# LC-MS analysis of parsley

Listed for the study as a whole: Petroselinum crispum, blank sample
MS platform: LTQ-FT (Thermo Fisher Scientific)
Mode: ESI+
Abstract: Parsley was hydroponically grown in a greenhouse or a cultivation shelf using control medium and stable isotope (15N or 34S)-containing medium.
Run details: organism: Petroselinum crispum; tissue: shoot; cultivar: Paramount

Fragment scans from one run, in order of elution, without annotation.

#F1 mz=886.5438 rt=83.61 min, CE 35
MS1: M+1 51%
add_peak(313.272, 16) / add_peak(436.340, 10) / add_peak(454.243, 100) / add_peak(593.453, 10) / add_peak(604.133, 13) / add_peak(673.556, 10) / add_peak(677.870, 9) / add_peak(715.560, 11) / add_peak(753.272, 21) / add_peak(773.725, 23) / add_peak(817.427, 14) / add_peak(825.254, 20) / add_peak(838.727, 12) / add_peak(841.846, 12) / add_peak(843.149, 15) / add_peak(850.773, 14) / add_peak(868.680, 21) / add_peak(869.704, 29)

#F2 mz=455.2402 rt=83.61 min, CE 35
add_peak(291.247, 9) / add_peak(313.291, 44) / add_peak(314.355, 9) / add_peak(393.117, 2) / add_peak(436.176, 100) / add_peak(437.200, 14)

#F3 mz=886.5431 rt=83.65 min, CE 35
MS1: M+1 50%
add_peak(454.390, 29) / add_peak(476.950, 19) / add_peak(551.800, 21) / add_peak(639.696, 18) / add_peak(655.737, 21) / add_peak(706.605, 34) / add_peak(719.557, 24) / add_peak(732.598, 18) / add_peak(733.999, 20) / add_peak(752.473, 37) / add_peak(811.666, 19) / add_peak(824.646, 100) / add_peak(825.715, 28) / add_peak(843.489, 28) / add_peak(855.340, 18) / add_peak(867.693, 99) / add_peak(868.541, 66) / add_peak(870.624, 21)

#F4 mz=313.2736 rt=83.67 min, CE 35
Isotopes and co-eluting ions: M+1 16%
add_peak(95.081, 95) / add_peak(97.052, 48) / add_peak(102.973, 13) / add_peak(109.087, 86) / add_peak(111.088, 19) / add_peak(121.140, 12) / add_peak(123.096, 68) / add_peak(125.034, 14) / add_peak(135.074, 22) / add_peak(137.006, 42) / add_peak(149.027, 16) / add_peak(151.107, 21) / add_peak(162.952, 13) / add_peak(165.158, 15) / add_peak(221.203, 23) / add_peak(239.156, 66) / add_peak(257.269, 100) / add_peak(295.291, 22)

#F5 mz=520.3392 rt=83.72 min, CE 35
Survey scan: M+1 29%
add_peak(184.033, 32) / add_peak(502.423, 100)

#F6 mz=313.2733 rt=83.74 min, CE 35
add_peak(92.999, 13) / add_peak(95.030, 91) / add_peak(97.051, 39) / add_peak(98.996, 11) / add_peak(103.042, 17) / add_peak(109.064, 86) / add_peak(111.099, 16) / add_peak(123.003, 55) / add_peak(125.068, 10) / add_peak(135.134, 16) / add_peak(136.987, 23) / add_peak(149.083, 16) / add_peak(151.116, 10) / add_peak(219.150, 12) / add_peak(237.102, 14) / add_peak(239.164, 45) / add_peak(257.199, 100) / add_peak(295.224, 58)

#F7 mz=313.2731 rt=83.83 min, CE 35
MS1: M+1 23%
add_peak(95.042, 100) / add_peak(96.996, 27) / add_peak(109.049, 98) / add_peak(111.074, 11) / add_peak(120.954, 11) / add_peak(122.989, 47) / add_peak(125.061, 11) / add_peak(135.119, 11) / add_peak(136.971, 31) / add_peak(149.070, 12) / add_peak(151.071, 15) / add_peak(219.151, 13) / add_peak(237.250, 15) / add_peak(239.084, 65) / add_peak(257.189, 95) / add_peak(271.151, 12) / add_peak(281.194, 11) / add_peak(295.262, 91)

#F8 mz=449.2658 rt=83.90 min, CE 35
add_peak(169.000, 11) / add_peak(245.298, 4) / add_peak(263.322, 5) / add_peak(279.237, 2) / add_peak(287.088, 2) / add_peak(311.342, 3) / add_peak(314.053, 2) / add_peak(319.149, 2) / add_peak(333.402, 2) / add_peak(337.382, 100) / add_peak(351.187, 6) / add_peak(391.363, 3) / add_peak(393.267, 4) / add_peak(413.323, 2) / add_peak(421.299, 3) / add_peak(430.520, 14) / add_peak(431.221, 65) / add_peak(440.017, 3)

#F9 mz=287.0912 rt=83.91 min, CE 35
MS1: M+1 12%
add_peak(200.979, 4) / add_peak(202.917, 100) / add_peak(214.992, 2)

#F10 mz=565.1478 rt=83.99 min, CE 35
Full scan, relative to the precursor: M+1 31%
add_peak(271.201, 100) / add_peak(282.818, 3) / add_peak(300.980, 3) / add_peak(303.098, 3) / add_peak(353.340, 3) / add_peak(357.247, 4) / add_peak(367.372, 4) / add_peak(368.177, 3) / add_peak(395.665, 3) / add_peak(403.203, 3) / add_peak(423.453, 3) / add_peak(433.121, 55) / add_peak(475.250, 5) / add_peak(480.188, 8) / add_peak(491.134, 3) / add_peak(532.650, 2) / add_peak(546.462, 15) / add_peak(547.235, 37)

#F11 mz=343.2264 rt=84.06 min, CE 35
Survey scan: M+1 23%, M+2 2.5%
add_peak(137.079, 5) / add_peak(149.084, 12) / add_peak(163.043, 11) / add_peak(177.107, 49) / add_peak(189.117, 7) / add_peak(191.198, 7) / add_peak(207.110, 9) / add_peak(215.170, 3) / add_peak(219.144, 3) / add_peak(227.239, 11) / add_peak(243.151, 14) / add_peak(245.091, 100) / add_peak(259.124, 12) / add_peak(261.194, 6) / add_peak(269.198, 7) / add_peak(287.228, 13) / add_peak(307.277, 3) / add_peak(325.298, 56)

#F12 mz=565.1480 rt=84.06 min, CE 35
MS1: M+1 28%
add_peak(271.070, 100) / add_peak(301.131, 4) / add_peak(357.064, 7) / add_peak(366.983, 3) / add_peak(368.037, 6) / add_peak(403.109, 7) / add_peak(433.162, 38) / add_peak(480.277, 6) / add_peak(505.435, 3) / add_peak(519.115, 3) / add_peak(546.621, 16) / add_peak(547.318, 27)

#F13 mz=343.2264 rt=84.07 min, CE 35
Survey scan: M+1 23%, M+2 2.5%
add_peak(149.123, 21) / add_peak(163.064, 13) / add_peak(177.063, 73) / add_peak(178.167, 11) / add_peak(189.156, 8) / add_peak(191.129, 14) / add_peak(207.031, 15) / add_peak(225.174, 6) / add_peak(227.127, 16) / add_peak(228.195, 5) / add_peak(243.237, 16) / add_peak(245.072, 100) / add_peak(246.100, 25) / add_peak(259.141, 17) / add_peak(269.134, 10) / add_peak(287.325, 15) / add_peak(325.270, 65) / add_peak(326.275, 19)

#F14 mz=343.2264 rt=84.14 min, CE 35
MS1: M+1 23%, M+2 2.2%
add_peak(121.090, 3) / add_peak(149.128, 15) / add_peak(153.097, 3) / add_peak(163.079, 10) / add_peak(177.110, 58) / add_peak(189.086, 6) / add_peak(191.137, 13) / add_peak(207.176, 9) / add_peak(225.116, 4) / add_peak(227.095, 15) / add_peak(243.227, 12) / add_peak(245.097, 100) / add_peak(259.068, 14) / add_peak(261.156, 8) / add_peak(269.153, 5) / add_peak(287.194, 12) / add_peak(307.360, 3) / add_peak(325.349, 46)

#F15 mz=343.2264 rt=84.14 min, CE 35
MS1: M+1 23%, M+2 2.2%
add_peak(149.054, 21) / add_peak(150.107, 6) / add_peak(163.029, 11) / add_peak(177.055, 67) / add_peak(178.053, 19) / add_peak(189.113, 9) / add_peak(191.152, 11) / add_peak(207.224, 13) / add_peak(227.116, 17) / add_peak(228.103, 6) / add_peak(243.128, 13) / add_peak(245.060, 100) / add_peak(246.148, 42) / add_peak(259.109, 14) / add_peak(269.217, 8) / add_peak(287.190, 13) / add_peak(325.234, 53) / add_peak(326.260, 25)

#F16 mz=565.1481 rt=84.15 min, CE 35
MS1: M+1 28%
add_peak(211.145, 3) / add_peak(271.067, 100) / add_peak(300.929, 2) / add_peak(302.046, 2) / add_peak(317.325, 3) / add_peak(357.172, 12) / add_peak(367.141, 3) / add_peak(368.126, 12) / add_peak(403.199, 3) / add_peak(433.189, 58) / add_peak(480.002, 13) / add_peak(505.440, 3) / add_peak(507.324, 3) / add_peak(529.290, 3) / add_peak(535.397, 3) / add_peak(546.260, 10) / add_peak(547.158, 46) / add_peak(555.294, 2)

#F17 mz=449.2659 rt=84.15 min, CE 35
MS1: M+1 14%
add_peak(169.001, 10) / add_peak(245.192, 6) / add_peak(263.277, 7) / add_peak(325.112, 2) / add_peak(337.391, 100) / add_peak(350.793, 3) / add_peak(376.370, 4) / add_peak(391.236, 2) / add_peak(403.143, 4) / add_peak(413.209, 3) / add_peak(430.484, 15) / add_peak(431.236, 58) / add_peak(439.892, 2)

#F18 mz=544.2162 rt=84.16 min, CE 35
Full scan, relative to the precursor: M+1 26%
add_peak(191.124, 27) / add_peak(201.133, 6) / add_peak(202.984, 9) / add_peak(208.024, 6) / add_peak(235.172, 18) / add_peak(241.080, 100) / add_peak(245.021, 7) / add_peak(247.141, 9) / add_peak(268.924, 25) / add_peak(275.252, 8) / add_peak(301.006, 85) / add_peak(329.161, 7) / add_peak(477.031, 23) / add_peak(508.169, 7) / add_peak(509.161, 23) / add_peak(525.412, 37) / add_peak(526.482, 34) / add_peak(527.205, 9)

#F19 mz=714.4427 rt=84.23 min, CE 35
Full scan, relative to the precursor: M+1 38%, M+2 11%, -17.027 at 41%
add_peak(274.131, 16) / add_peak(285.354, 14) / add_peak(339.370, 12) / add_peak(443.085, 16) / add_peak(494.710, 29) / add_peak(499.319, 37) / add_peak(517.482, 50) / add_peak(565.816, 16) / add_peak(573.542, 15) / add_peak(589.774, 21) / add_peak(615.609, 15) / add_peak(643.100, 18) / add_peak(654.034, 16) / add_peak(661.225, 57) / add_peak(668.138, 25) / add_peak(678.148, 19) / add_peak(696.503, 100) / add_peak(697.951, 23)

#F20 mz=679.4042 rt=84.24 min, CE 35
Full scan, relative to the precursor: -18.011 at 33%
add_peak(239.158, 15) / add_peak(257.314, 9) / add_peak(337.280, 19) / add_peak(338.203, 8) / add_peak(341.300, 6) / add_peak(499.490, 8) / add_peak(517.512, 10) / add_peak(519.507, 100) / add_peak(520.536, 56) / add_peak(535.449, 6) / add_peak(537.452, 20) / add_peak(538.525, 10) / add_peak(589.357, 6) / add_peak(633.521, 8) / add_peak(635.317, 11) / add_peak(643.511, 8) / add_peak(660.440, 20) / add_peak(661.406, 35)

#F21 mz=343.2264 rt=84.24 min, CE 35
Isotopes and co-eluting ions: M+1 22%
add_peak(149.112, 20) / add_peak(163.023, 11) / add_peak(177.040, 60) / add_peak(178.128, 20) / add_peak(191.163, 11) / add_peak(207.014, 11) / add_peak(227.163, 15) / add_peak(228.075, 6) / add_peak(243.203, 13) / add_peak(245.006, 100) / add_peak(246.163, 47) / add_peak(259.118, 16) / add_peak(260.158, 8) / add_peak(269.320, 7) / add_peak(270.247, 6) / add_peak(287.275, 11) / add_peak(325.242, 54) / add_peak(326.264, 36)

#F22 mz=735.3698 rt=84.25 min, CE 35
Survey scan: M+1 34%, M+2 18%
add_peak(221.234, 14) / add_peak(353.391, 11) / add_peak(385.291, 12) / add_peak(485.305, 11) / add_peak(507.430, 83) / add_peak(533.073, 22) / add_peak(564.667, 11) / add_peak(600.509, 16) / add_peak(601.859, 19) / add_peak(642.469, 72) / add_peak(673.812, 13) / add_peak(677.634, 22) / add_peak(679.266, 13) / add_peak(691.282, 25) / add_peak(699.069, 13) / add_peak(703.461, 13) / add_peak(716.503, 24) / add_peak(717.419, 100)

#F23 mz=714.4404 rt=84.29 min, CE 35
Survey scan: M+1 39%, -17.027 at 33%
add_peak(392.124, 17) / add_peak(404.315, 21) / add_peak(421.127, 25) / add_peak(473.227, 18) / add_peak(507.468, 14) / add_peak(517.444, 29) / add_peak(541.760, 30) / add_peak(542.471, 22) / add_peak(556.508, 14) / add_peak(587.672, 29) / add_peak(653.818, 17) / add_peak(658.941, 14) / add_peak(685.740, 20) / add_peak(687.695, 15) / add_peak(695.496, 57) / add_peak(696.304, 100) / add_peak(697.429, 22) / add_peak(698.811, 16)

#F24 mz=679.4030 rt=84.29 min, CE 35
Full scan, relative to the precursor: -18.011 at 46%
add_peak(239.071, 9) / add_peak(257.165, 9) / add_peak(309.374, 3) / add_peak(337.343, 14) / add_peak(391.335, 2) / add_peak(427.072, 2) / add_peak(499.472, 4) / add_peak(501.453, 3) / add_peak(519.424, 100) / add_peak(520.552, 39) / add_peak(537.353, 14) / add_peak(538.517, 7) / add_peak(617.302, 4) / add_peak(618.491, 3) / add_peak(635.250, 3) / add_peak(643.340, 4) / add_peak(660.444, 16) / add_peak(661.550, 25)

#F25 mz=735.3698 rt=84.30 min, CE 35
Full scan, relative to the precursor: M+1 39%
add_peak(439.373, 13) / add_peak(469.414, 16) / add_peak(489.331, 15) / add_peak(507.104, 68) / add_peak(537.258, 11) / add_peak(563.292, 15) / add_peak(572.381, 19) / add_peak(597.104, 15) / add_peak(600.445, 22) / add_peak(642.026, 29) / add_peak(642.770, 24) / add_peak(689.593, 20) / add_peak(691.549, 28) / add_peak(698.776, 15) / add_peak(699.640, 14) / add_peak(712.610, 14) / add_peak(716.394, 66) / add_peak(717.461, 100)

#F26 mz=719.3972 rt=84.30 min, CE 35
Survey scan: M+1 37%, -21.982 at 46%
add_peak(469.395, 26) / add_peak(491.387, 100) / add_peak(557.547, 2) / add_peak(675.358, 2)

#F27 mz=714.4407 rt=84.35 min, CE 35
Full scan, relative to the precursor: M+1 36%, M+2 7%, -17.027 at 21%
add_peak(383.436, 48) / add_peak(417.328, 38) / add_peak(459.326, 53) / add_peak(499.285, 40) / add_peak(517.474, 88) / add_peak(525.285, 47) / add_peak(543.566, 38) / add_peak(565.887, 42) / add_peak(580.395, 58) / add_peak(616.827, 36) / add_peak(631.394, 46) / add_peak(642.189, 41) / add_peak(661.490, 51) / add_peak(669.150, 44) / add_peak(679.189, 35) / add_peak(682.511, 73) / add_peak(695.728, 37) / add_peak(696.809, 100)

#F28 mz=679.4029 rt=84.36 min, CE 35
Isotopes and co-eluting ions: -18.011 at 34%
add_peak(239.215, 9) / add_peak(240.038, 2) / add_peak(257.295, 13) / add_peak(337.325, 20) / add_peak(338.319, 3) / add_peak(519.445, 100) / add_peak(520.559, 45) / add_peak(536.249, 6) / add_peak(537.329, 23) / add_peak(538.483, 10) / add_peak(617.620, 4) / add_peak(618.708, 3) / add_peak(633.371, 4) / add_peak(635.296, 3) / add_peak(636.160, 3) / add_peak(642.975, 6) / add_peak(660.364, 14) / add_peak(661.257, 24)

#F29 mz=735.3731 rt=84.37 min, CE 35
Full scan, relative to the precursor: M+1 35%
add_peak(379.677, 16) / add_peak(485.190, 24) / add_peak(503.077, 16) / add_peak(507.442, 37) / add_peak(534.248, 30) / add_peak(567.504, 20) / add_peak(577.593, 31) / add_peak(599.446, 15) / add_peak(600.472, 28) / add_peak(605.427, 15) / add_peak(641.785, 19) / add_peak(642.592, 37) / add_peak(659.365, 17) / add_peak(677.662, 27) / add_peak(691.150, 17) / add_peak(691.758, 20) / add_peak(716.701, 48) / add_peak(717.569, 100)

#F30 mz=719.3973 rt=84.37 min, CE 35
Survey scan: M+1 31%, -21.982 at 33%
add_peak(469.306, 26) / add_peak(491.345, 100) / add_peak(675.519, 3) / add_peak(700.846, 3) / add_peak(701.546, 2)

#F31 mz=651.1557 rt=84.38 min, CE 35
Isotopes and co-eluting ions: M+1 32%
add_peak(271.054, 100) / add_peak(313.284, 3) / add_peak(403.130, 3) / add_peak(433.150, 6) / add_peak(475.169, 4) / add_peak(509.375, 20) / add_peak(510.306, 6) / add_peak(519.212, 67) / add_peak(565.150, 4) / add_peak(607.200, 2) / add_peak(632.322, 5) / add_peak(633.502, 6)

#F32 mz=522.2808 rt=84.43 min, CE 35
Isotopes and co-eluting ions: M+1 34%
add_peak(184.170, 3) / add_peak(337.292, 100) / add_peak(503.394, 13) / add_peak(504.294, 14)

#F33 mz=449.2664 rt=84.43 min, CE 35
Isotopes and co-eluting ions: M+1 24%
add_peak(169.013, 9) / add_peak(187.094, 3) / add_peak(245.245, 6) / add_peak(263.317, 7) / add_peak(334.229, 3) / add_peak(337.318, 100) / add_peak(351.374, 2) / add_peak(361.075, 3) / add_peak(389.387, 3) / add_peak(391.348, 3) / add_peak(403.354, 3) / add_peak(412.258, 3) / add_peak(413.301, 3) / add_peak(421.368, 3) / add_peak(430.385, 9) / add_peak(431.331, 53) / add_peak(432.360, 3) / add_peak(439.796, 3)

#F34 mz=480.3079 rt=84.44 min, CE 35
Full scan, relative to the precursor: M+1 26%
add_peak(339.307, 100) / add_peak(461.482, 4) / add_peak(462.337, 5)

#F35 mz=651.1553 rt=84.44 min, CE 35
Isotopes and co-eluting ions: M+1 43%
add_peak(271.177, 100) / add_peak(403.263, 4) / add_peak(433.132, 5) / add_peak(475.124, 3) / add_peak(509.372, 11) / add_peak(510.495, 2) / add_peak(519.151, 56) / add_peak(565.083, 5) / add_peak(632.455, 3) / add_peak(633.485, 5)

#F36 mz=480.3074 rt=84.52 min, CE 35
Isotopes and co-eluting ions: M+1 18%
add_peak(339.322, 100) / add_peak(461.411, 2) / add_peak(462.391, 6)

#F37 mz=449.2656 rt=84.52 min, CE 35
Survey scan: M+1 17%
add_peak(169.033, 8) / add_peak(245.083, 5) / add_peak(262.716, 2) / add_peak(265.242, 2) / add_peak(267.099, 7) / add_peak(277.233, 3) / add_peak(323.155, 2) / add_peak(335.061, 2) / add_peak(337.341, 100) / add_peak(357.883, 3) / add_peak(391.328, 3) / add_peak(413.211, 6) / add_peak(431.288, 39)

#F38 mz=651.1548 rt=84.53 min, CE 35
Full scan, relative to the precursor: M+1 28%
add_peak(271.067, 100) / add_peak(403.239, 3) / add_peak(433.119, 5) / add_peak(475.212, 2) / add_peak(509.400, 6) / add_peak(519.221, 57) / add_peak(565.006, 3) / add_peak(632.440, 4) / add_peak(633.120, 3)

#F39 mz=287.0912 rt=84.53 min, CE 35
add_peak(201.068, 4) / add_peak(202.154, 9) / add_peak(203.025, 100) / add_peak(215.019, 3)

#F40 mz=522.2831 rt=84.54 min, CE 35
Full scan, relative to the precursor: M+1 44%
add_peak(184.117, 5) / add_peak(337.322, 100) / add_peak(503.483, 17) / add_peak(504.374, 16)

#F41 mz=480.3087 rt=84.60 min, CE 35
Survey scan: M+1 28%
add_peak(339.311, 100) / add_peak(461.451, 2) / add_peak(462.329, 7)

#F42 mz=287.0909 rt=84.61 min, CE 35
add_peak(201.021, 4) / add_peak(202.014, 7) / add_peak(203.007, 100) / add_peak(215.062, 3)

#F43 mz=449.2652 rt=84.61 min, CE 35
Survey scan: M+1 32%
add_peak(169.045, 5) / add_peak(245.203, 5) / add_peak(263.207, 8) / add_peak(267.133, 4) / add_peak(277.149, 2) / add_peak(281.148, 4) / add_peak(305.238, 2) / add_peak(319.225, 4) / add_peak(337.399, 100) / add_peak(351.267, 2) / add_peak(379.449, 3) / add_peak(390.418, 2) / add_peak(391.400, 5) / add_peak(405.095, 2) / add_peak(413.250, 7) / add_peak(431.217, 53) / add_peak(439.848, 2)

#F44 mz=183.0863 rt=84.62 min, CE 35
add_peak(68.950, 3) / add_peak(99.039, 3) / add_peak(110.941, 3) / add_peak(123.132, 4) / add_peak(129.000, 11) / add_peak(141.920, 8) / add_peak(147.004, 58) / add_peak(154.976, 2) / add_peak(164.980, 100)

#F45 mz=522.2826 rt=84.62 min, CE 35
add_peak(184.059, 8) / add_peak(337.325, 100) / add_peak(503.488, 25) / add_peak(504.316, 16)

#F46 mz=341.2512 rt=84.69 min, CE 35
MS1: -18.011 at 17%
add_peak(121.014, 5) / add_peak(135.110, 7) / add_peak(149.178, 5) / add_peak(150.951, 3) / add_peak(191.160, 3) / add_peak(203.087, 3) / add_peak(217.196, 7) / add_peak(231.177, 5) / add_peak(243.109, 5) / add_peak(245.208, 5) / add_peak(247.189, 11) / add_peak(257.218, 3) / add_peak(259.170, 2) / add_peak(271.196, 3) / add_peak(285.180, 2) / add_peak(305.379, 5) / add_peak(313.345, 3) / add_peak(323.229, 100)

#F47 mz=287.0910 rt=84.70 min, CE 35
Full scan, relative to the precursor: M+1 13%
add_peak(201.034, 5) / add_peak(202.098, 9) / add_peak(203.025, 100)

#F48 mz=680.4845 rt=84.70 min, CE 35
add_peak(237.298, 19) / add_peak(333.121, 12) / add_peak(343.207, 17) / add_peak(369.045, 17) / add_peak(462.485, 10) / add_peak(520.682, 11) / add_peak(582.682, 15) / add_peak(620.123, 24) / add_peak(621.524, 20) / add_peak(634.321, 18) / add_peak(637.392, 12) / add_peak(642.007, 16) / add_peak(644.847, 18) / add_peak(652.859, 12) / add_peak(661.718, 45) / add_peak(662.629, 100) / add_peak(664.346, 10) / add_peak(670.614, 36)

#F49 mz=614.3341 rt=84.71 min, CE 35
add_peak(237.279, 13) / add_peak(278.084, 12) / add_peak(351.240, 15) / add_peak(430.844, 10) / add_peak(441.309, 17) / add_peak(463.562, 11) / add_peak(521.221, 29) / add_peak(539.412, 22) / add_peak(547.257, 18) / add_peak(551.037, 10) / add_peak(569.504, 15) / add_peak(570.352, 11) / add_peak(578.444, 15) / add_peak(581.990, 12) / add_peak(583.248, 10) / add_peak(595.423, 100) / add_peak(596.412, 59) / add_peak(597.386, 14)

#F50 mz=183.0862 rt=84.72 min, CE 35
add_peak(68.942, 4) / add_peak(98.991, 2) / add_peak(111.022, 4) / add_peak(123.108, 3) / add_peak(129.002, 11) / add_peak(141.888, 8) / add_peak(146.959, 56) / add_peak(165.041, 100)

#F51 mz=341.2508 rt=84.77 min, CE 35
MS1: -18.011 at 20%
add_peak(109.047, 2) / add_peak(121.065, 5) / add_peak(135.084, 5) / add_peak(149.119, 4) / add_peak(151.098, 3) / add_peak(191.072, 3) / add_peak(205.127, 2) / add_peak(217.130, 6) / add_peak(231.198, 5) / add_peak(243.215, 5) / add_peak(245.140, 3) / add_peak(247.209, 7) / add_peak(259.039, 2) / add_peak(299.199, 3) / add_peak(305.314, 4) / add_peak(313.282, 2) / add_peak(323.205, 100)

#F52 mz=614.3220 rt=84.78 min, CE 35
add_peak(189.224, 11) / add_peak(394.826, 11) / add_peak(410.965, 13) / add_peak(418.809, 13) / add_peak(445.473, 8) / add_peak(480.311, 11) / add_peak(513.302, 9) / add_peak(537.489, 16) / add_peak(567.551, 14) / add_peak(570.411, 8) / add_peak(572.801, 10) / add_peak(577.380, 13) / add_peak(578.248, 16) / add_peak(585.457, 11) / add_peak(586.589, 11) / add_peak(595.359, 100) / add_peak(596.569, 50) / add_peak(597.553, 10)

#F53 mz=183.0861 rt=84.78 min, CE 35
add_peak(68.974, 4) / add_peak(99.026, 3) / add_peak(111.119, 3) / add_peak(123.042, 4) / add_peak(129.025, 11) / add_peak(141.982, 9) / add_peak(146.963, 61) / add_peak(154.965, 3) / add_peak(164.944, 100)

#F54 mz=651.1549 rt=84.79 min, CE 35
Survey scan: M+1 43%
add_peak(271.092, 100) / add_peak(272.081, 14) / add_peak(403.252, 3) / add_peak(433.145, 4) / add_peak(475.264, 4) / add_peak(519.164, 59) / add_peak(520.292, 13) / add_peak(565.141, 5) / add_peak(566.283, 2) / add_peak(633.421, 7) / add_peak(634.535, 3)

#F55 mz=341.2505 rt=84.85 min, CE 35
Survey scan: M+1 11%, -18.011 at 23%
add_peak(109.052, 3) / add_peak(121.003, 4) / add_peak(135.109, 5) / add_peak(149.103, 4) / add_peak(161.079, 2) / add_peak(172.922, 2) / add_peak(217.161, 4) / add_peak(231.141, 3) / add_peak(243.204, 4) / add_peak(245.263, 3) / add_peak(247.283, 6) / add_peak(299.242, 3) / add_peak(305.168, 4) / add_peak(313.214, 2) / add_peak(323.212, 100)

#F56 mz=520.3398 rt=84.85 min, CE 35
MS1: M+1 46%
add_peak(184.093, 37) / add_peak(271.138, 3) / add_peak(379.352, 2) / add_peak(502.398, 100) / add_peak(503.363, 2)

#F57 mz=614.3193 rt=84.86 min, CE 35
add_peak(190.947, 14) / add_peak(277.285, 13) / add_peak(383.314, 14) / add_peak(445.237, 13) / add_peak(452.278, 16) / add_peak(471.322, 15) / add_peak(485.459, 18) / add_peak(531.422, 19) / add_peak(533.141, 18) / add_peak(540.636, 12) / add_peak(553.494, 28) / add_peak(554.303, 17) / add_peak(555.278, 16) / add_peak(577.431, 17) / add_peak(578.079, 17) / add_peak(595.557, 100) / add_peak(596.335, 47) / add_peak(597.338, 26)

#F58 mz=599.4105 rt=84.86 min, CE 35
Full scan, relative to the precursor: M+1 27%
add_peak(221.166, 49) / add_peak(275.138, 9) / add_peak(287.073, 9) / add_peak(317.272, 8) / add_peak(349.322, 8) / add_peak(361.237, 9) / add_peak(391.424, 13) / add_peak(401.401, 10) / add_peak(427.365, 10) / add_peak(441.212, 14) / add_peak(489.521, 13) / add_peak(501.526, 9) / add_peak(507.495, 79) / add_peak(539.367, 8) / add_peak(545.721, 14) / add_peak(563.432, 25) / add_peak(580.463, 11) / add_peak(581.507, 100)

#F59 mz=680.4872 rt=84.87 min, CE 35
add_peak(257.184, 7) / add_peak(291.143, 10) / add_peak(301.145, 14) / add_peak(312.280, 10) / add_peak(370.397, 7) / add_peak(444.466, 7) / add_peak(508.535, 8) / add_peak(541.155, 8) / add_peak(568.303, 10) / add_peak(578.385, 8) / add_peak(613.446, 11) / add_peak(635.163, 11) / add_peak(644.553, 18) / add_peak(647.467, 8) / add_peak(662.265, 100) / add_peak(663.061, 9) / add_peak(665.253, 8) / add_peak(671.570, 7)

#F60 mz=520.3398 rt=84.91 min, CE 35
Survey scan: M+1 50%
add_peak(184.084, 45) / add_peak(272.200, 3) / add_peak(470.425, 2) / add_peak(475.158, 3) / add_peak(501.865, 7) / add_peak(502.468, 100)
